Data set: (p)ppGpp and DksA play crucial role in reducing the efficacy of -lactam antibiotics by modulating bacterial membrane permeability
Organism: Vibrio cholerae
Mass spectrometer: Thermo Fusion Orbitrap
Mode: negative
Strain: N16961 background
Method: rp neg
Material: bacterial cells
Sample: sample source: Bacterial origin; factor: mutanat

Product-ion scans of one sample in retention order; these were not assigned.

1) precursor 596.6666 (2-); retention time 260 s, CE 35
78.9588	98
88.0401	6
96.9694	16
111.0197	21
127.0509	7
128.0351	6
158.9251	58
176.9356	11
207.0773	6
272.9570	28
305.0180	12
323.0283	15
324.0320	5
343.9929	5
384.9844	26
385.9872	8
402.9947	50
403.9980	15
404.9998	5
442.1941	15
443.1997	9
587.1595	11
587.6596	7
596.6661	100
603.2630	15
604.2661	15
788.3282	7
789.3348	16

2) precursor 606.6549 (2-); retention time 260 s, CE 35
78.9588	56
96.9691	7
111.0196	12
158.9250	25
211.0009	3
272.9568	14
282.0388	3
305.0181	8
309.1548	4
312.9493	7
323.0289	9
353.1446	3
381.9695	2
384.9831	14
402.9946	44
403.9981	4
420.1878	2
424.9760	14
464.1740	4
482.1851	7
563.2437	2
606.6542	100
617.1919	2
625.2442	16
626.2488	3
788.3351	5
810.3146	15
811.3146	7

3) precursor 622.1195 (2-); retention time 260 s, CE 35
78.9588	43
88.0400	16
96.9693	9
111.0197	51
158.9251	29
173.5420	19
272.9570	9
305.0175	12
323.0294	13
329.1825	15
341.1826	9
373.1731	8
382.0948	17
384.9834	12
402.9945	79
413.9085	32
456.9138	51
474.9265	12
564.5883	39
565.0910	8
571.0928	37
571.5930	17
578.1295	13
592.1163	11
600.1245	100
600.6267	53
622.1197	46
841.2435	11

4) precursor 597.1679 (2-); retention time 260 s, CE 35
78.9588	100
88.0398	7
96.9693	16
111.0197	22
127.0507	6
158.9251	56
176.9351	10
272.9571	28
273.9602	7
305.0178	13
306.0208	6
323.0283	16
324.0314	6
384.9839	23
402.9950	37
403.9978	18
404.9994	12
442.1935	14
443.1990	11
444.1996	6
587.6599	14
588.1613	7
597.1672	78
603.2636	12
604.2664	14
605.2692	9
789.3361	10
790.3384	16

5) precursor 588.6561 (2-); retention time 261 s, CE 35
50.3463	3
62.3848	4
66.9918	5
70.1800	3
77.2198	4
78.9587	43
96.9692	7
105.8612	4
111.0196	13
143.6878	4
153.5147	5
158.9251	24
248.5273	5
272.9568	14
300.6037	3
300.6288	4
323.0280	5
326.0245	4
357.1653	4
384.9846	8
402.9950	23
428.1773	8
473.5622	5
588.6553	100
683.3873	5
774.3184	5
775.3113	5
903.1686	4

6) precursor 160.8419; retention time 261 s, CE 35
52.9337	21
112.0282	19
160.8418	100

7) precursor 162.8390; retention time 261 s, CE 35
50.3474	20
51.7088	20
56.3485	19
60.7022	23
61.9879	35
63.7308	20
63.9731	19
68.5639	25
83.2232	21
104.5051	24
108.8111	23
162.8389	100

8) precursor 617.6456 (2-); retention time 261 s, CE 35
50.2513	8
57.2845	8
68.9614	7
71.8339	8
78.9588	46
79.6771	7
80.2994	7
82.3400	7
84.0265	8
96.9690	9
111.0196	10
191.6201	8
246.0070	8
323.0278	8
327.4411	8
402.9958	19
424.9770	21
490.0456	8
617.6445	100
647.2267	11

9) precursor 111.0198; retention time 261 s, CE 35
54.3648	34
60.2997	40
62.1743	42
67.7509	35
70.1099	44
74.5823	37
75.6842	38
80.9870	40
92.0680	40
93.5282	42
98.7171	43
111.0195	100

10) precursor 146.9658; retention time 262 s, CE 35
61.9881	100

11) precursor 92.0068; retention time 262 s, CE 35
50.1906	78
50.4761	89
56.0457	100
56.1417	87
63.6766	87
68.9838	87
70.5394	85
80.0206	91

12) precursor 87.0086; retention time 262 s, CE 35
54.4822	91
54.6486	97
71.2960	100

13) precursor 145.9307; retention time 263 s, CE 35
50.2156	28
50.2429	28
53.0199	33
56.9905	28
58.8118	31
61.9880	100
83.4668	35
87.3307	30
98.3555	37
131.4991	30
131.6347	28
133.7647	31
134.2341	29

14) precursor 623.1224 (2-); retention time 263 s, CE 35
56.6553	35
77.1602	36
78.9586	96
96.7157	38
109.8120	35
111.0195	74
113.2545	35
126.4267	36
139.8522	32
141.9570	32
158.9246	39
239.9691	34
243.7902	33
402.9941	90
403.9968	41
411.7538	47
456.9140	59
467.8796	36
493.0450	32
554.4023	38
600.6242	100
601.1284	61
623.1222	53
646.3981	48
781.2354	35
893.0436	41
1045.8928	41
1198.7046	38

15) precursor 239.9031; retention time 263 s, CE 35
55.0083	70
104.0728	68
149.9814	78
149.9873	100
150.0133	71
153.1418	64
191.8784	68

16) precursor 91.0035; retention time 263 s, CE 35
59.0135	86
59.8944	81
68.6853	100
77.2998	95
88.2524	95

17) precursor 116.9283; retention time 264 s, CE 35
58.9868	4
73.0290	17
99.9255	100
99.9621	4
116.9282	81

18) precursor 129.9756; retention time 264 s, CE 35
61.9881	100

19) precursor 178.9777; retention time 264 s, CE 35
88.1042	12
90.9978	100
94.9925	16
134.9877	78

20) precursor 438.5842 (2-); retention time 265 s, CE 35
50.6215	9
53.3682	8
78.9588	100
84.0326	9
96.9693	13
111.0196	33
128.0349	58
146.7964	9
148.3100	10
158.9250	54
160.0609	23
183.9570	8
213.7706	10
228.6918	8
242.9084	10
268.3305	9
272.9566	16
289.1035	14
305.0173	12
323.0282	25
343.9414	9
345.1296	14
384.9848	10
402.9951	54
438.5838	42
474.1734	13
639.3186	10
693.9619	12

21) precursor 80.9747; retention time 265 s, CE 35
51.9098	91
53.5240	87
72.6369	100

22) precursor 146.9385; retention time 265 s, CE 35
61.9881	100

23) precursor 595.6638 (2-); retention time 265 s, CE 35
78.9588	39
88.0401	3
96.9693	6
111.0197	10
127.0511	3
128.0350	3
158.9251	22
176.9357	4
181.0980	2
207.0773	3
272.9570	15
305.0179	7
323.0286	8
331.1622	2
343.9939	2
384.9842	13
402.9948	27
403.9979	2
442.1941	10
443.2022	2
460.2053	2
586.6582	5
587.1580	4
595.6633	100
603.2627	12
604.2653	2
788.3322	8
789.3349	3

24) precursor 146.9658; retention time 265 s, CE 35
61.9881	100

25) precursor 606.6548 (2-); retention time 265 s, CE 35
69.6892	4
78.9588	54
91.2195	5
96.9691	4
111.0196	11
115.5602	4
127.4918	5
148.4616	4
158.9248	17
174.9801	4
179.2657	4
272.9570	14
290.1548	4
305.0179	7
306.9137	4
312.9499	5
323.0294	7
384.9837	13
402.9950	38
424.9738	9
482.1856	5
493.0901	5
606.6542	100
617.2349	5
625.2461	15
810.3147	13
811.3204	5
895.8362	4

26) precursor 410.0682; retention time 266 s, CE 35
51.0423	10
54.0278	11
56.0234	10
77.8710	11
79.9627	12
81.0133	11
89.0239	30
107.8958	10
111.8594	12
112.9851	29
140.1563	10
167.9624	10
191.8033	11
200.1365	11
257.7304	11
274.0929	100
296.0749	38
342.0807	39
345.9433	11

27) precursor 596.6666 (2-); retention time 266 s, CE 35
78.9588	96
88.0398	6
96.9693	16
111.0198	20
127.0509	8
128.0347	7
158.9250	54
174.9795	5
176.9355	8
207.0772	4
272.9570	25
305.0179	14
323.0288	17
384.9846	25
385.9873	8
402.9947	47
403.9978	17
442.1950	16
443.1983	10
587.1591	8
587.6580	6
596.6658	100
603.2628	15
604.2648	13
605.2682	5
788.3302	6
789.3339	14
790.3381	4

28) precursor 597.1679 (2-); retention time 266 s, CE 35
70.1105	6
78.9587	100
88.0402	5
96.9690	15
111.0196	23
145.0615	5
158.9249	52
160.9292	6
176.9356	8
188.2757	6
272.9574	22
305.0181	7
323.0283	13
384.9843	25
385.9847	7
386.9881	6
402.9946	36
403.9978	11
404.9985	13
442.1943	15
443.1968	6
494.1502	6
587.6602	9
597.1676	66
604.2654	11
605.2678	16
788.3359	6
790.3372	11

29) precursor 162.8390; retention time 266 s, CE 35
61.9879	100
118.9924	62
128.9678	50
153.8582	58
162.8385	70

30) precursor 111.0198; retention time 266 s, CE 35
51.9641	49
62.0804	44
78.9587	59
111.0196	100
